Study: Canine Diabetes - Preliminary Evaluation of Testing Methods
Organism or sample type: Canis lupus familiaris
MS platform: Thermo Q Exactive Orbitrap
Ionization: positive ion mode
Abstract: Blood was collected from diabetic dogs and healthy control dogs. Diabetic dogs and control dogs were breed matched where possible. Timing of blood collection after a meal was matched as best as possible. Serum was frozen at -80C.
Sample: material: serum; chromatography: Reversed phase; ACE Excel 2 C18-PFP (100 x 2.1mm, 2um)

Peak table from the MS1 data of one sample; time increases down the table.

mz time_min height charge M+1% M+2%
316.6591 13.55 3.4e5 2 29 -
298.1434 13.55 1.0e6 2 34 -
515.3114 13.55 7.0e5 2 50 -
291.2521 13.55 5.6e5 1 18 -
313.2340 13.55 3.5e5 - - -
771.9668 13.55 2.4e5 2 82 -
308.6723 13.55 2.1e5 - - -
526.2992 13.55 2.0e5 - - -
295.6473 13.55 7.7e5 - - -
308.2785 13.55 7.0e5 1 21 -
297.1647 13.55 4.0e5 2 37 -
276.6517 13.55 3.1e5 2 30 -
522.7984 13.55 2.7e5 - - -
299.1428 13.55 2.2e5 - - -
81.5204 13.55 7.0e5 - - -
120.0253 13.56 7.1e5 - - -
523.2987 13.56 4.8e5 2 49 -
288.6611 13.56 5.5e5 2 20 -
121.0231 13.56 3.4e5 - - -
478.3241 13.56 2.6e5 - - -
267.6457 13.56 7.9e5 - - -
307.1489 13.56 6.9e5 2 38 -
125.5294 13.56 1.8e5 - - -
570.3538 13.57 3.4e5 1 34 -
319.6562 13.57 1.9e5 - - -
89.0081 13.58 4.4e5 - - -
199.1688 13.59 5.4e5 - - -
289.6407 13.59 3.4e5 2 31 -
81.5204 13.59 9.8e5 - - -
421.2314 13.60 1.4e6 1 20 3
279.2311 13.60 3.9e5 1 20 -
91.0084 13.60 2.3e5 - - -
444.3077 13.60 1.9e5 1 27 -
92.5031 13.61 2.0e5 - - -
91.0083 13.63 2.3e5 - - -
247.2261 13.63 3.2e5 1 17 -
81.5204 13.64 1.4e6 - - -
195.9930 13.64 6.2e5 - - -
89.0081 13.64 5.0e5 - - -
269.2081 13.64 2.7e5 1 18 -
289.1300 13.64 2.6e5 - - -
111.0510 13.64 2.2e5 - - -
92.5031 13.64 2.0e5 - - -
89.5066 13.64 1.2e6 - - -
104.0301 13.64 2.9e5 - - -
94.0451 13.64 4.4e5 - - -
125.9859 13.64 1.8e5 - - -
89.0081 13.66 5.3e5 - - -
81.5204 13.68 1.3e6 - - -
140.0679 13.68 7.1e5 - - -
116.5240 13.68 2.5e5 - - -
91.0084 13.68 2.4e5 - - -
170.0960 13.69 7.3e5 1 19 -
89.0081 13.69 5.4e5 - - -
91.0083 13.69 2.7e5 - - -
92.5031 13.69 2.1e5 - - -
281.2467 13.69 8.3e5 1 17 -
299.2571 13.69 5.5e5 1 24 -
94.0450 13.69 4.2e5 - - -
572.3698 13.69 2.4e5 1 34 -
102.5323 13.69 1.9e5 - - -
108.0227 13.70 1.8e5 - - -
89.5066 13.72 9.6e5 - - -
104.1068 13.74 7.1e5 1 7 -
290.6379 13.74 1.2e6 2 33 -
311.1512 13.74 7.4e5 2 35 -
121.0232 13.74 1.9e5 - - -
288.6404 13.75 1.4e6 2 31 -
288.1421 13.75 6.7e5 - - -
550.3139 13.75 4.8e5 2 58 -
120.0253 13.75 4.1e5 - - -
291.6374 13.75 2.2e5 2 33 -
301.1672 13.75 3.1e5 - - -
92.5031 13.75 1.8e5 - - -
91.0082 13.76 2.0e5 - - -
89.0081 13.77 4.9e5 - - -
92.5031 13.77 1.8e5 - - -
279.2311 13.77 2.0e5 1 27 -
89.5066 13.78 1.0e6 - - -
251.0694 13.78 1.8e5 - - -
482.3596 13.78 7.1e5 1 30 5
279.1009 13.78 3.8e5 1 22 -
81.5204 13.79 1.1e6 - - -
140.0679 13.80 6.5e5 - - -
89.5066 13.81 1.2e6 - - -
111.5187 13.81 5.9e5 - - -
572.3696 13.82 8.6e5 1 34 8
81.5204 13.83 1.2e6 - - -
89.5066 13.83 1.2e6 - - -
130.5215 13.83 7.5e5 - - -
89.0081 13.83 5.6e5 - - -
204.1378 13.83 5.4e5 1 16 -
480.3434 13.84 2.4e5 1 30 -
91.0083 13.84 2.6e5 - - -
92.5031 13.85 2.4e5 - - -
91.0083 13.85 2.7e5 - - -
85.0760 13.85 1.9e5 - - -
94.0450 13.86 3.7e5 - - -
110.9895 13.86 2.3e5 - - -
85.0760 13.88 4.7e5 - - -
445.2547 13.89 3.1e5 - - -
411.0925 13.90 3.5e5 1 34 21
389.1105 13.90 3.3e5 1 36 22
89.5066 13.91 1.1e6 - - -
209.1530 13.91 5.2e5 1 16 -
81.5204 13.92 1.0e6 - - -
91.0083 13.92 2.6e5 - - -
89.0081 13.93 5.9e5 - - -
89.5066 13.95 1.2e6 - - -
91.0083 13.96 2.6e5 - - -
508.3751 13.96 6.2e5 1 32 -
94.0450 13.96 3.4e5 - - -
81.5204 13.96 1.1e6 - - -
111.0508 13.96 2.6e5 - - -
89.5066 13.98 1.1e6 - - -
92.5031 13.98 2.5e5 - - -
89.0081 13.99 6.0e5 - - -
110.9897 13.99 2.5e5 - - -
548.3698 14.00 7.3e5 1 34 -
89.5066 14.00 1.1e6 - - -
91.0084 14.00 3.0e5 - - -
223.9877 14.00 4.1e5 - - -
111.0535 14.01 1.9e5 - - -
92.5032 14.03 2.6e5 - - -
85.0760 14.03 9.9e5 - - -
103.0864 14.03 2.7e5 - - -
113.0704 14.03 1.8e5 - - -
91.0083 14.04 2.9e5 - - -
119.0254 14.04 1.8e5 - - -
89.5066 14.04 1.1e6 - - -
89.0081 14.04 6.1e5 - - -
110.9888 14.05 2.6e5 - - -
92.5031 14.05 2.5e5 - - -
91.0083 14.06 3.1e5 - - -
89.5066 14.06 1.0e6 - - -
85.0760 14.07 4.3e5 - - -
98.0135 14.08 1.2e6 - - -
94.0451 14.08 3.2e5 - - -
304.1534 14.09 2.5e5 - - -
92.5031 14.10 2.5e5 - - -
89.0081 14.11 5.7e5 - - -
249.1841 14.12 7.2e5 1 16 -
85.0760 14.12 6.5e5 - - -
366.3204 14.12 3.9e5 1 20 -
89.5066 14.12 9.8e5 - - -
91.0084 14.12 2.9e5 - - -
371.2758 14.12 2.3e5 1 22 -
349.2937 14.12 1.8e5 1 19 -
92.5031 14.13 2.7e5 - - -
110.9907 14.14 2.3e5 - - -
363.2187 14.15 3.5e5 1 22 -
89.0081 14.16 5.9e5 - - -
85.0760 14.16 8.2e5 - - -
103.0864 14.16 2.0e5 - - -
181.9878 14.17 3.7e5 - - -
89.0081 14.17 6.3e5 - - -
91.0083 14.17 2.7e5 - - -
85.0760 14.18 9.8e5 - - -
203.1061 14.18 3.9e5 1 19 -
305.2676 14.18 2.8e5 1 20 -
322.2367 14.18 2.4e5 1 25 -
161.0956 14.18 1.7e5 - - -
277.1790 14.19 1.1e6 1 19 -
322.2941 14.19 4.8e5 1 21 -
89.5066 14.19 1.1e6 - - -
327.2495 14.19 3.7e5 1 19 -
156.9903 14.19 3.8e5 - - -
113.0704 14.19 2.5e5 - - -
103.0864 14.19 2.4e5 - - -
92.5031 14.20 2.8e5 - - -
81.5204 14.21 7.6e5 - - -
89.0081 14.21 5.8e5 - - -
213.1842 14.22 1.8e5 1 19 -
89.5066 14.22 1.0e6 - - -
91.0083 14.22 2.9e5 - - -
81.5204 14.22 8.2e5 - - -
228.2679 14.23 2.1e5 1 18 -
85.0760 14.24 1.1e6 1 5 -
81.5204 14.25 8.5e5 - - -
89.0081 14.25 6.7e5 - - -
283.2622 14.25 1.9e5 1 20 -
91.0083 14.25 3.2e5 - - -
85.0760 14.26 1.3e6 - - -
103.0865 14.26 4.3e5 - - -
113.0705 14.26 2.9e5 - - -
128.1180 14.26 2.1e5 - - -
81.5204 14.27 7.1e5 - - -
482.3231 14.27 6.3e5 - - -
297.2415 14.28 3.2e5 1 19 -
218.1534 14.28 1.2e6 1 15 -
233.1893 14.28 1.1e6 1 18 -
251.1998 14.28 4.7e5 1 17 -
261.2416 14.28 2.4e5 1 17 -
111.0536 14.28 1.9e5 - - -
283.2236 14.29 2.4e5 1 16 -
81.5204 14.29 8.4e5 - - -
219.1737 14.29 5.1e5 1 18 -
110.9888 14.29 2.6e5 - - -
85.0760 14.30 4.8e5 - - -
113.0704 14.30 2.6e5 - - -
89.5066 14.31 9.7e5 - - -
113.5179 14.31 4.6e5 - - -
284.9099 14.31 1.9e5 - - -
89.0081 14.32 6.6e5 - - -
269.2467 14.33 2.6e5 1 22 -
283.2623 14.33 3.8e5 1 20 -
89.0081 14.35 5.8e5 - - -
85.0760 14.35 7.6e5 1 4 -
89.5066 14.35 9.1e5 - - -
458.3465 14.35 2.0e5 - - -
81.5204 14.36 6.8e5 - - -
85.0760 14.37 8.0e5 - - -
103.0864 14.37 3.2e5 - - -
113.0705 14.37 3.1e5 - - -
128.1181 14.37 2.2e5 - - -
126.1026 14.37 2.0e5 - - -
89.0081 14.37 6.1e5 - - -
109.0225 14.38 5.2e5 - - -
100.5099 14.39 8.8e5 - - -
89.5066 14.40 8.6e5 - - -
89.0081 14.41 6.0e5 - - -
81.5204 14.41 5.9e5 - - -
110.9886 14.41 2.8e5 - - -
328.3198 14.41 2.1e5 1 26 -
85.0760 14.42 9.6e5 1 5 -
128.1181 14.42 1.8e5 - - -
113.0705 14.42 3.3e5 - - -
103.0864 14.42 3.1e5 - - -
414.3202 14.42 2.9e5 1 28 -
89.0081 14.43 5.6e5 - - -
109.0225 14.43 5.1e5 - - -
311.1613 14.44 1.3e6 2 31 -
283.2624 14.44 6.0e5 1 23 -
312.1594 14.44 5.7e5 2 32 -
332.6722 14.44 2.1e5 2 48 -
302.1752 14.44 2.0e5 2 38 -
546.3518 14.45 1.0e6 1 28 6
210.1273 14.45 5.6e5 1 15 -
310.1617 14.45 3.5e5 - - -
209.1195 14.45 1.9e5 - - -
332.1761 14.45 1.8e5 - - -
89.0081 14.45 5.1e5 - - -
309.6634 14.45 2.1e5 - - -
85.0760 14.46 1.2e6 - - -
111.0379 14.46 5.0e5 - - -
227.1999 14.47 1.7e5 - - -
89.5066 14.47 7.2e5 - - -
310.6500 14.47 4.3e5 - - -
398.3251 14.48 3.6e5 1 22 -
290.1377 14.48 2.3e5 - - -
90.5258 14.48 7.0e5 - - -
375.2495 14.49 1.9e5 1 21 -
370.2942 14.49 2.7e5 1 21 -
89.0081 14.51 5.7e5 - - -
103.0864 14.51 3.4e5 - - -
85.0760 14.52 1.3e6 1 5 -
89.5066 14.52 7.9e5 - - -
109.0225 14.52 4.6e5 - - -
111.0508 14.52 2.8e5 - - -
262.1430 14.53 3.1e5 1 17 -
277.1791 14.53 8.0e5 1 17 -
81.5204 14.53 5.1e5 - - -
89.5066 14.53 7.9e5 - - -
89.0081 14.53 5.1e5 - - -
110.9899 14.53 2.7e5 - - -
163.0749 14.54 5.2e5 - - -
365.1347 14.54 4.1e5 - - -
122.0710 14.55 2.0e5 - - -
85.0760 14.55 1.4e6 - - -
89.0081 14.55 5.5e5 - - -
103.0864 14.55 3.9e5 - - -
126.1025 14.55 1.8e5 - - -
91.0084 14.56 3.2e5 - - -
92.5031 14.56 3.0e5 - - -
283.2624 14.57 4.1e5 1 20 -
91.0083 14.57 3.1e5 - - -
110.9877 14.58 2.1e5 - - -
343.1531 14.59 2.6e5 1 25 -
113.0706 14.60 3.8e5 - - -
81.5204 14.60 3.2e5 - - -
128.1180 14.60 2.0e5 - - -
526.4295 14.61 2.1e5 1 32 -
111.0384 14.61 6.7e5 - - -
104.1068 14.62 1.0e6 - - -
90.5257 14.62 3.1e5 - - -
84.0575 14.62 1.9e5 - - -
302.1751 14.62 5.6e5 2 33 -
333.6725 14.62 2.6e5 2 31 -
815.0099 14.62 2.4e5 - - -
81.0447 14.62 2.1e5 - - -
332.1760 14.63 1.0e6 - - -
312.1589 14.63 1.0e6 2 38 -
320.6681 14.63 6.1e5 - - -
553.8283 14.63 4.3e5 - - -
321.1646 14.63 7.1e5 2 43 -
527.3785 14.63 8.0e5 1 14 -
332.6723 14.64 1.3e6 2 38 -
121.0231 14.64 3.6e5 - - -
552.3291 14.64 1.4e6 2 61 -
120.0253 14.64 8.1e5 - - -
814.0110 14.64 2.6e5 2 98 -
281.6614 14.64 2.5e5 - - -
554.3267 14.64 2.4e5 2 40 -
310.1615 14.64 1.1e6 2 37 -
309.6626 14.64 6.7e5 - - -
551.3319 14.65 3.0e5 - - -
330.6750 14.65 1.9e5 2 40 -
424.3621 14.65 2.3e5 1 27 -
84.0574 14.66 1.9e5 - - -
85.0759 14.67 9.4e5 - - -
81.5204 14.67 2.7e5 - - -
91.5043 14.68 1.3e6 - - -
89.0080 14.69 3.8e5 - - -
110.0229 14.69 2.3e5 - - -
482.4036 14.69 5.4e5 - - -
81.5204 14.70 3.0e5 - - -
85.0759 14.70 1.2e6 - - -
89.5065 14.70 6.6e5 - - -
313.1425 14.71 3.4e5 1 19 -
90.5258 14.71 4.8e5 - - -
89.0080 14.71 4.5e5 - - -
209.0689 14.71 2.6e5 2 21 -
205.0854 14.72 9.3e5 1 13 -
229.5822 14.72 3.7e5 2 20 -
91.0084 14.72 2.8e5 - - -
380.3359 14.73 4.5e5 1 26 -
228.2316 14.73 2.5e5 1 17 -
466.3283 14.73 3.8e5 1 25 -
385.2915 14.73 2.2e5 1 16 -
550.3852 14.74 6.5e5 1 33 8
81.5204 14.74 3.5e5 - - -
85.0760 14.74 8.8e5 - - -
89.0081 14.74 5.7e5 - - -
113.0705 14.74 4.2e5 - - -
140.0816 14.74 1.9e5 - - -
126.1025 14.74 1.9e5 - - -
128.1180 14.74 1.8e5 - - -
109.0224 14.75 4.4e5 - - -
89.5066 14.75 6.6e5 - - -
91.0083 14.75 2.9e5 - - -
443.3333 14.75 3.9e5 - - -
85.0760 14.76 1.2e6 - - -
438.3779 14.76 8.0e5 1 29 -
90.5258 14.76 4.6e5 - - -
85.0760 14.79 1.4e6 - - -
91.0083 14.80 2.9e5 - - -
336.3097 14.81 6.2e5 1 20 -
140.0679 14.81 2.3e5 - - -
341.2653 14.81 3.8e5 1 24 -
319.2833 14.81 3.0e5 1 21 -
485.1115 14.81 2.8e5 1 44 24
122.0710 14.81 2.1e5 - - -
110.0714 14.82 7.0e5 1 5 -
463.1296 14.82 5.2e5 1 40 26
445.1190 14.82 4.8e5 1 41 26
480.1562 14.82 4.4e5 1 37 26
113.0705 14.82 4.2e5 - - -
126.1025 14.82 2.2e5 - - -
89.5065 14.82 6.7e5 - - -
109.0225 14.83 4.0e5 - - -
103.0864 14.83 4.1e5 - - -
128.1180 14.83 2.6e5 - - -
140.0816 14.83 2.1e5 - - -
399.3069 14.84 5.4e5 1 23 -
89.0081 14.84 5.1e5 - - -
89.5066 14.84 6.6e5 - - -
109.0225 14.84 4.3e5 - - -
91.0083 14.84 3.2e5 - - -
394.3516 14.85 1.2e6 1 24 4
377.3250 14.85 3.6e5 1 25 -
286.3096 14.86 3.7e5 1 22 -
89.5066 14.86 6.5e5 - - -
110.9897 14.87 2.8e5 - - -
424.3408 14.88 9.0e5 1 28 5
638.4013 14.88 3.2e5 1 46 -
91.0080 14.88 2.6e5 - - -
70.9910 14.89 1.9e5 - - -
81.5204 14.90 3.2e5 - - -
89.0081 14.90 4.7e5 - - -
111.0510 14.90 2.7e5 - - -
91.0083 14.92 2.9e5 - - -
275.2572 14.92 2.1e5 1 17 -
89.0080 14.92 4.7e5 - - -
333.2985 14.92 3.9e5 - - -
350.3253 14.92 9.5e5 1 22 -
355.2806 14.92 5.1e5 - - -
92.5031 14.92 2.7e5 - - -
109.0224 14.93 3.4e5 - - -
110.0230 14.93 3.2e5 - - -
89.5066 14.93 6.2e5 - - -
111.0912 14.93 2.3e5 - - -
71.0852 14.94 2.6e5 - - -
90.5258 14.95 4.4e5 - - -
91.0083 14.95 3.4e5 - - -
103.0501 14.95 2.9e5 - - -
574.5751 14.95 2.0e5 1 21 -
256.2992 14.95 3.7e5 - - -
81.5203 14.95 3.1e5 - - -
304.2982 14.95 3.1e5 1 26 -
299.2560 14.95 2.5e5 - - -
